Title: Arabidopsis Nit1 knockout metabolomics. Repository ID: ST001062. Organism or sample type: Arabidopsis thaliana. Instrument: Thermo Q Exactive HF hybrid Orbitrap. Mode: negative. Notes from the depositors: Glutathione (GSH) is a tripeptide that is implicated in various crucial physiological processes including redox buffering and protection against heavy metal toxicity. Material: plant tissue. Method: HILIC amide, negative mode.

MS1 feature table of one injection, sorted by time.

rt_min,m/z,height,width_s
4.70,193.023,2.6e5,4
4.70,194.045,2.6e5,4
4.70,86.758,2.6e5,7
4.70,63.991,2.6e5,8
4.70,376.089,2.5e5,3
4.71,172.968,8.6e5,7
4.71,272.026,4.1e5,4
4.71,158.045,3.8e5,9
4.71,290.945,2.9e5,7
4.72,115.069,1.4e6,3
4.73,237.040,1.7e6,3
4.73,281.088,1.1e6,6
4.73,330.083,7.5e5,7
4.73,414.105,7.3e5,4
4.73,305.088,4.3e5,5
4.73,133.013,4.2e5,7
4.73,146.965,3.5e5,3
4.73,347.098,3.5e5,4
4.73,122.024,3.4e5,4
4.73,367.063,3.2e5,3
4.73,284.078,2.9e5,3
4.73,396.094,2.8e5,4
4.73,238.009,2.8e5,5
4.73,100.003,1.3e6,11
4.73,228.084,5.5e5,3
4.73,173.045,5.3e5,6
4.73,430.121,3.3e5,4
4.73,175.060,2.6e5,3
4.74,72.992,8.3e5,13
4.74,163.024,4.5e5,18
4.75,222.077,1.6e6,5
4.75,304.068,1.5e6,8
4.75,306.058,1.2e6,3
4.75,173.051,4.0e5,5
4.75,345.119,3.9e5,7
4.75,186.040,3.3e5,6
4.75,356.029,2.9e5,5
4.75,279.039,2.8e5,4
4.75,61.996,2.6e5,4
4.75,91.002,2.0e6,8
4.75,164.001,5.1e5,5
4.75,244.066,4.2e5,5
4.75,277.020,3.4e5,3
4.75,276.036,2.7e5,6
4.75,74.990,2.5e5,5
4.78,243.062,4.1e6,5
4.78,289.068,1.7e6,5
4.78,339.093,1.5e6,8
4.78,133.050,6.3e5,5
4.78,197.056,4.1e5,5
4.78,291.083,2.5e5,5
4.78,245.078,2.5e5,5
4.79,312.095,7.6e5,5
4.79,165.076,2.7e5,5
4.80,100.011,4.5e5,12
4.81,147.065,3.0e6,5
4.81,101.023,1.3e6,4
4.81,625.215,1.0e6,4
4.81,179.038,6.3e5,12
4.81,325.078,3.9e5,13
4.81,154.998,3.4e5,11
4.81,327.130,3.3e5,6
4.81,149.045,3.2e5,6
4.81,642.205,2.9e5,5
4.81,119.027,2.8e5,4
4.82,174.016,4.3e5,15
4.82,379.125,4.0e5,6
4.82,179.055,5.6e5,6
4.82,172.968,2.9e5,2
4.86,444.137,3.8e5,3
4.86,190.928,2.5e5,28
4.87,385.151,1.8e6,4
4.87,195.106,8.4e5,10
4.87,433.208,2.6e5,10
4.88,101.023,1.1e6,7
4.88,339.105,2.5e5,11
4.88,311.135,1.7e6,6
4.88,127.003,2.8e5,3
4.88,173.001,2.7e5,4
4.88,211.093,2.5e5,10
4.89,147.065,2.9e6,3
4.89,321.083,7.9e5,9
4.89,133.050,7.3e5,4
4.89,335.135,3.2e5,4
4.89,173.045,3.1e5,12
4.89,159.029,2.6e5,12
4.89,105.018,2.6e5,9
4.89,281.052,2.5e5,11
4.90,161.081,4.2e5,10
4.92,91.002,2.2e6,4
4.92,103.002,3.9e6,4
4.93,551.178,2.2e6,4
4.93,85.028,1.7e6,5
4.93,115.002,1.7e6,3
4.93,429.068,1.4e6,3
4.93,295.031,1.4e6,3
4.93,352.104,1.1e6,7
4.93,469.081,6.5e5,3
4.93,292.031,4.3e5,6
4.93,229.997,2.5e5,4
4.93,614.173,2.5e5,3
4.93,193.071,2.5e5,4
4.95,91.002,1.9e6,6
4.95,89.023,1.6e6,4
4.95,189.003,1.6e6,4
4.95,117.018,1.6e6,4
4.95,139.050,5.2e5,5
4.95,117.978,2.8e5,5
4.96,577.157,3.8e6,4
4.96,165.076,6.3e5,5
4.96,640.153,5.8e5,3
4.96,161.008,5.5e5,4
4.96,324.945,5.4e5,3
4.97,740.134,3.3e5,3
4.98,341.996,5.8e5,4
4.98,430.121,3.7e5,3
4.98,162.967,3.2e5,5
4.98,372.007,3.0e5,4
4.98,623.163,2.6e5,4
4.98,395.193,2.4e5,6
4.99,335.986,2.9e6,2
5.00,291.072,5.6e5,5
5.01,625.215,6.5e5,3
5.02,197.807,7.6e5,1
5.02,195.810,6.9e5,1
5.02,224.023,4.8e5,10
5.02,199.804,4.0e5,1
5.02,119.027,3.7e5,3
5.02,162.838,3.3e5,1
5.02,160.841,2.7e5,2
5.03,121.028,1.4e6,4
5.04,112.987,2.4e6,6
5.04,551.178,2.3e6,3
5.04,85.028,1.2e6,15
5.04,132.867,6.7e5,3
5.04,87.007,4.7e5,4
5.04,614.174,4.3e5,4
5.04,355.104,3.4e5,3
5.04,367.063,3.2e5,4
5.04,309.119,3.1e5,5
5.04,186.040,2.8e5,4
5.05,71.013,1.2e6,2
5.07,156.066,7.7e5,2
5.08,91.002,2.0e6,5
5.08,75.007,1.3e6,3
5.08,132.867,1.3e6,2
5.08,71.013,1.3e6,2
5.09,399.170,2.4e6,6
5.09,103.002,2.3e6,5
5.09,277.020,1.1e6,4
5.09,242.015,6.3e5,14
5.09,83.013,5.2e5,3
5.09,224.005,4.7e5,17
5.09,581.188,3.2e5,5
5.09,205.994,2.8e5,13
5.09,416.160,2.7e5,5
5.10,91.003,1.7e6,3
5.10,156.066,1.6e6,3
5.10,318.120,1.2e6,4
5.10,381.115,1.1e6,4
5.10,134.864,9.4e5,8
5.10,354.096,6.4e5,3
5.10,114.055,4.2e5,5
5.10,136.862,4.0e5,5
5.10,422.131,3.5e5,3
5.10,379.125,3.3e5,4
5.10,146.965,2.8e5,6
5.10,214.996,2.8e5,10
5.10,681.169,2.5e5,3
5.11,640.153,1.7e6,3
5.11,132.867,1.3e6,4
5.11,75.007,9.5e5,3
5.11,101.023,6.2e5,10
5.11,89.023,5.5e5,3
5.11,623.163,4.1e5,3
5.11,613.134,3.4e5,3
5.11,100.932,5.6e5,10
5.11,406.136,4.6e5,3
5.12,261.025,1.1e6,6
5.12,189.003,4.5e5,3
5.13,83.013,4.2e5,8
5.15,297.119,3.3e6,4
5.16,129.018,3.6e6,7
5.16,96.959,2.5e6,3
5.16,542.051,7.6e5,2
5.16,319.031,4.1e5,5
5.16,115.523,3.5e5,3
5.16,168.886,2.7e5,16
5.17,197.807,2.6e6,3
5.17,187.860,2.5e6,15
5.17,195.810,2.1e6,2
5.17,214.880,1.9e6,16
5.17,189.857,1.7e6,14
5.17,199.804,1.2e6,3
5.17,351.862,9.1e5,3
5.17,353.859,7.6e5,4
5.17,216.877,6.1e5,17
5.17,421.165,5.9e5,3
5.17,317.882,5.8e5,6
5.17,141.867,3.4e5,14
